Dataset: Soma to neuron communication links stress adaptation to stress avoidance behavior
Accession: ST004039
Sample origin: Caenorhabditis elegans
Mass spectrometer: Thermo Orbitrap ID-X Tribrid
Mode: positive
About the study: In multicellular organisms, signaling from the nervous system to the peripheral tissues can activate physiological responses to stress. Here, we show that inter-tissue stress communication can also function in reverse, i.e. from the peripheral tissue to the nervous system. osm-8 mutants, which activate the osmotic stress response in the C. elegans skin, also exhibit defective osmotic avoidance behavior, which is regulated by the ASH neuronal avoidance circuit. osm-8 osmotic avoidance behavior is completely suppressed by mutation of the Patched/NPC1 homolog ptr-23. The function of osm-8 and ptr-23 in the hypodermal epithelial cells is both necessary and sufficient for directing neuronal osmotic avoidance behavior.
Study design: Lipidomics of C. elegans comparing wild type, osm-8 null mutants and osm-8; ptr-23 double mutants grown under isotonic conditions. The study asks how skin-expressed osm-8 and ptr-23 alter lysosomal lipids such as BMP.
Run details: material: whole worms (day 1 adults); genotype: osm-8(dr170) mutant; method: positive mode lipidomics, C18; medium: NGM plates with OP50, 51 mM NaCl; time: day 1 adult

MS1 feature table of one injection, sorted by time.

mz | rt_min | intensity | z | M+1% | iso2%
755.4686 | 3.18 | 2.4e5 | - | - | -
698.4002 | 3.18 | 1.3e5 | - | - | -
482.2959 | 3.18 | 1.3e5 | - | - | -
718.4283 | 3.18 | 1.3e5 | - | - | -
464.3215 | 3.18 | 1.1e5 | - | - | -
446.2381 | 3.18 | 1.1e5 | - | - | -
426.2696 | 3.18 | 9.4e4 | - | - | -
502.2904 | 3.21 | 8.1e5 | 1 | 27 | -
959.6097 | 3.21 | 4.9e5 | - | - | -
452.2489 | 3.21 | 2.4e5 | - | - | -
622.4083 | 3.21 | 1.6e5 | - | - | -
335.1894 | 3.21 | 1.3e5 | - | - | -
636.4234 | 3.21 | 1.1e5 | - | - | -
1008.7005 | 3.23 | 6.2e5 | 1 | 77 | -
324.3260 | 3.23 | 4.1e5 | - | - | -
660.4234 | 3.23 | 4.0e5 | 1 | 39 | -
281.2474 | 3.23 | 2.4e5 | - | - | -
575.3452 | 3.23 | 1.9e5 | - | - | -
744.4441 | 3.23 | 1.8e5 | - | - | -
1018.5822 | 3.23 | 1.5e5 | - | - | -
443.3344 | 3.23 | 1.2e5 | - | - | -
309.1307 | 3.23 | 1.2e5 | - | - | -
370.2588 | 3.23 | 9.9e4 | - | - | -
896.4631 | 3.26 | 8.7e5 | 1 | 51 | -
608.3926 | 3.26 | 6.8e5 | 1 | 37 | -
684.4231 | 3.26 | 2.1e5 | 1 | 61 | -
901.4182 | 3.26 | 2.0e5 | - | - | -
918.5332 | 3.26 | 1.9e5 | - | - | -
633.3824 | 3.26 | 1.6e5 | - | - | -
377.2362 | 3.26 | 1.2e5 | - | - | -
788.4705 | 3.26 | 8.8e4 | - | - | -
544.3372 | 3.28 | 8.1e5 | 1 | 19 | -
587.4525 | 3.28 | 7.3e5 | 1 | 23 | -
1050.7467 | 3.28 | 5.5e5 | 1 | 58 | -
594.3761 | 3.28 | 4.2e5 | 1 | 39 | -
648.3869 | 3.28 | 3.3e5 | - | - | -
527.3865 | 3.28 | 2.4e5 | - | - | -
1056.7839 | 3.28 | 2.1e5 | - | - | -
567.3550 | 3.28 | 2.0e5 | - | - | -
511.3883 | 3.28 | 1.7e5 | - | - | -
900.5227 | 3.28 | 1.6e5 | - | - | -
548.3728 | 3.28 | 1.5e5 | - | - | -
372.2015 | 3.28 | 1.1e5 | - | - | -
696.4227 | 3.28 | 1.1e5 | - | - | -
394.3524 | 3.31 | 4.2e5 | - | - | -
550.3746 | 3.31 | 4.1e5 | - | - | -
758.4595 | 3.31 | 1.9e5 | - | - | -
770.4596 | 3.31 | 1.5e5 | - | - | -
383.3309 | 3.31 | 1.1e5 | - | - | -
652.4183 | 3.31 | 1.0e5 | - | - | -
358.1859 | 3.31 | 9.8e4 | - | - | -
632.3918 | 3.34 | 5.6e5 | 1 | 43 | -
708.4443 | 3.34 | 3.9e5 | 1 | 32 | -
414.3576 | 3.34 | 3.2e5 | - | - | -
468.3893 | 3.34 | 2.7e5 | - | - | -
734.4590 | 3.34 | 1.8e5 | - | - | -
309.1693 | 3.34 | 1.1e5 | - | - | -
367.2108 | 3.34 | 9.0e4 | - | - | -
786.5031 | 3.36 | 7.5e5 | 1 | 30 | 23
624.3867 | 3.36 | 5.5e5 | 1 | 33 | -
377.3260 | 3.36 | 3.1e5 | - | - | -
350.3263 | 3.36 | 2.8e5 | - | - | -
311.1462 | 3.36 | 1.1e5 | - | - | -
393.7551 | 3.36 | 1.1e5 | - | - | -
422.3838 | 3.36 | 1.1e5 | - | - | -
566.3170 | 3.36 | 9.1e4 | - | - | -
688.4180 | 3.39 | 3.7e5 | 1 | 43 | -
424.3630 | 3.39 | 2.9e5 | - | - | -
378.3576 | 3.39 | 1.7e5 | - | - | -
343.2114 | 3.39 | 1.3e5 | - | - | -
590.3453 | 3.39 | 1.2e5 | - | - | -
302.1597 | 3.39 | 1.1e5 | - | - | -
460.2538 | 3.39 | 1.0e5 | - | - | -
834.4740 | 3.39 | 1.0e5 | - | - | -
428.3003 | 3.39 | 9.2e4 | - | - | -
658.4075 | 3.41 | 4.2e5 | - | - | -
642.3742 | 3.41 | 2.1e5 | - | - | -
271.1540 | 3.41 | 1.7e5 | - | - | -
520.3117 | 3.41 | 1.6e5 | - | - | -
359.2064 | 3.41 | 1.1e5 | - | - | -
748.4385 | 3.41 | 1.0e5 | - | - | -
486.3457 | 3.44 | 5.8e5 | - | - | -
502.2903 | 3.44 | 3.6e5 | - | - | -
289.2736 | 3.44 | 3.6e5 | - | - | -
588.3763 | 3.44 | 1.7e5 | - | - | -
714.4334 | 3.44 | 1.6e5 | - | - | -
422.2383 | 3.44 | 1.4e5 | - | - | -
536.3064 | 3.44 | 1.0e5 | - | - | -
306.3002 | 3.44 | 9.5e4 | - | - | -
678.4334 | 3.46 | 5.8e5 | 1 | 45 | -
333.2998 | 3.46 | 5.7e5 | - | - | -
416.3732 | 3.46 | 3.5e5 | - | - | -
310.2739 | 3.46 | 3.1e5 | - | - | -
265.2525 | 3.46 | 2.9e5 | - | - | -
393.3362 | 3.46 | 2.8e5 | - | - | -
410.3627 | 3.46 | 2.5e5 | - | - | -
718.4654 | 3.46 | 2.5e5 | - | - | -
388.2329 | 3.46 | 2.3e5 | - | - | -
380.3368 | 3.46 | 2.2e5 | - | - | -
563.3450 | 3.46 | 2.1e5 | - | - | -
363.3104 | 3.46 | 2.0e5 | - | - | -
323.2943 | 3.46 | 2.0e5 | - | - | -
490.3008 | 3.46 | 2.0e5 | - | - | -
848.5068 | 3.46 | 1.4e5 | - | - | -
291.2682 | 3.46 | 1.1e5 | - | - | -
536.3426 | 3.46 | 9.6e4 | - | - | -
293.1746 | 3.46 | 9.4e4 | - | - | -
532.3110 | 3.46 | 9.1e4 | - | - | -
506.3232 | 3.49 | 6.8e5 | - | - | -
434.3474 | 3.49 | 6.3e5 | 1 | 21 | -
425.7748 | 3.49 | 3.0e5 | - | - | -
746.9792 | 3.49 | 3.0e5 | 2 | 59 | -
616.3604 | 3.49 | 2.5e5 | - | - | -
462.2695 | 3.49 | 2.4e5 | - | - | -
475.3737 | 3.49 | 2.2e5 | - | - | -
778.4487 | 3.49 | 1.8e5 | - | - | -
476.3214 | 3.49 | 1.4e5 | - | - | -
488.3217 | 3.49 | 1.4e5 | - | - | -
460.3266 | 3.49 | 1.2e5 | - | - | -
297.2787 | 3.49 | 1.1e5 | - | - | -
716.4493 | 3.51 | 8.7e5 | 1 | 35 | -
655.3978 | 3.51 | 4.8e5 | 2 | 64 | -
548.3701 | 3.51 | 3.4e5 | - | - | -
319.2842 | 3.51 | 2.5e5 | - | - | -
650.4405 | 3.51 | 2.5e5 | - | - | -
662.9076 | 3.51 | 2.0e5 | - | - | -
772.4755 | 3.51 | 1.7e5 | - | - | -
531.6605 | 3.51 | 1.5e5 | 3 | 115 | -
269.0993 | 3.51 | 1.5e5 | - | - | -
379.3205 | 3.51 | 1.4e5 | - | - | -
311.2578 | 3.51 | 1.4e5 | - | - | -
458.3111 | 3.51 | 1.3e5 | - | - | -
504.2802 | 3.51 | 1.3e5 | - | - | -
882.5125 | 3.51 | 1.2e5 | - | - | -
395.3153 | 3.51 | 1.2e5 | - | - | -
474.3421 | 3.51 | 1.1e5 | - | - | -
391.3202 | 3.51 | 9.8e4 | - | - | -
504.3531 | 3.51 | 9.6e4 | - | - | -
325.2371 | 3.51 | 9.6e4 | - | - | -
311.2944 | 3.54 | 4.6e5 | - | - | -
337.2737 | 3.54 | 3.8e5 | - | - | -
884.5280 | 3.54 | 3.6e5 | - | - | -
434.2382 | 3.54 | 2.5e5 | - | - | -
398.3628 | 3.54 | 2.1e5 | - | - | -
872.5288 | 3.54 | 1.8e5 | - | - | -
556.4417 | 3.54 | 1.7e5 | - | - | -
702.5353 | 3.54 | 1.5e5 | - | - | -
800.4703 | 3.54 | 1.4e5 | - | - | -
382.3315 | 3.54 | 1.4e5 | - | - | -
470.3838 | 3.54 | 1.2e5 | - | - | -
934.5284 | 3.54 | 1.1e5 | - | - | -
472.3630 | 3.54 | 1.1e5 | - | - | -
452.3734 | 3.54 | 9.7e4 | - | - | -
369.1884 | 3.54 | 9.2e4 | - | - | -
448.3263 | 3.54 | 9.0e4 | - | - | -
618.3783 | 3.56 | 6.8e5 | 1 | 41 | -
352.3209 | 3.56 | 5.1e5 | - | - | -
796.9871 | 3.56 | 4.5e5 | 2 | 69 | -
275.2579 | 3.56 | 3.1e5 | - | - | -
658.5098 | 3.56 | 2.8e5 | - | - | -
335.2944 | 3.56 | 2.1e5 | - | - | -
710.4387 | 3.56 | 1.6e5 | - | - | -
482.4200 | 3.56 | 1.6e5 | - | - | -
458.3839 | 3.56 | 1.5e5 | - | - | -
451.3023 | 3.56 | 1.5e5 | - | - | -
444.3315 | 3.56 | 1.4e5 | - | - | -
888.5231 | 3.56 | 1.3e5 | - | - | -
416.3368 | 3.56 | 1.2e5 | - | - | -
881.5598 | 3.56 | 1.1e5 | - | - | -
414.3213 | 3.56 | 9.5e4 | - | - | -
712.4147 | 3.59 | 4.5e5 | 2 | 71 | -
692.4500 | 3.59 | 3.1e5 | 1 | 47 | -
746.4602 | 3.59 | 2.8e5 | - | - | -
666.4343 | 3.59 | 2.5e5 | - | - | -
446.3474 | 3.59 | 1.9e5 | - | - | -
454.3889 | 3.59 | 1.8e5 | - | - | -
442.3889 | 3.59 | 1.7e5 | - | - | -
854.5173 | 3.59 | 1.6e5 | - | - | -
824.5067 | 3.59 | 1.6e5 | - | - | -
411.3102 | 3.59 | 1.4e5 | - | - | -
858.5116 | 3.59 | 1.3e5 | - | - | -
672.3859 | 3.59 | 1.3e5 | - | - | -
742.4652 | 3.59 | 1.1e5 | - | - | -
544.4204 | 3.59 | 1.1e5 | - | - | -
458.3471 | 3.59 | 1.0e5 | - | - | -
608.3922 | 3.61 | 6.8e5 | - | - | -
664.4191 | 3.61 | 5.6e5 | 1 | 39 | -
570.4575 | 3.61 | 4.5e5 | 1 | 33 | -
614.4837 | 3.61 | 3.5e5 | 1 | 35 | -
407.3518 | 3.61 | 1.9e5 | - | - | -
337.3099 | 3.61 | 1.9e5 | - | - | -
887.5472 | 3.61 | 1.8e5 | - | - | -
810.4918 | 3.61 | 1.6e5 | - | - | -
1423.8204 | 3.61 | 1.6e5 | - | - | -
396.2226 | 3.61 | 1.5e5 | - | - | -
885.5316 | 3.61 | 1.5e5 | - | - | -
466.4253 | 3.61 | 1.5e5 | - | - | -
512.4302 | 3.61 | 1.4e5 | - | - | -
279.2318 | 3.61 | 1.4e5 | - | - | -
498.4151 | 3.61 | 1.4e5 | - | - | -
